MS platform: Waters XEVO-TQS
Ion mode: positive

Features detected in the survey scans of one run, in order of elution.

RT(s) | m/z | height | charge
550 | 628.745 | 3.3e7 | -
552 | 565.301 | 9.0e7 | -
552 | 565.237 | 8.9e7 | -
552 | 565.365 | 8.8e7 | -
552 | 565.493 | 8.6e7 | -
552 | 565.429 | 8.4e7 | -
552 | 565.557 | 8.1e7 | -
552 | 565.621 | 7.5e7 | -
552 | 565.749 | 7.2e7 | -
552 | 565.685 | 7.1e7 | -
552 | 565.173 | 6.9e7 | -
552 | 565.109 | 6.7e7 | -
552 | 565.045 | 5.8e7 | -
552 | 565.877 | 5.6e7 | -
552 | 565.813 | 5.6e7 | -
552 | 564.981 | 4.9e7 | -
552 | 832.198 | 4.2e7 | -
552 | 587.516 | 4.1e7 | -
552 | 658.707 | 4.0e7 | -
552 | 658.131 | 3.5e7 | -
552 | 469.266 | 3.4e7 | -
552 | 658.451 | 3.4e7 | -
552 | 658.643 | 3.4e7 | -
552 | 832.005 | 3.3e7 | -
552 | 658.387 | 3.2e7 | -
552 | 658.323 | 3.2e7 | -
554 | 587.452 | 4.7e7 | -
554 | 655.634 | 4.7e7 | -
554 | 587.644 | 4.6e7 | -
554 | 657.682 | 4.5e7 | -
554 | 587.324 | 4.4e7 | -
554 | 587.580 | 4.3e7 | -
554 | 658.963 | 3.9e7 | -
554 | 587.260 | 3.9e7 | -
554 | 587.388 | 3.8e7 | -
554 | 657.939 | 3.8e7 | -
554 | 658.835 | 3.6e7 | -
554 | 657.874 | 3.6e7 | -
554 | 657.811 | 3.6e7 | -
554 | 658.515 | 3.4e7 | -
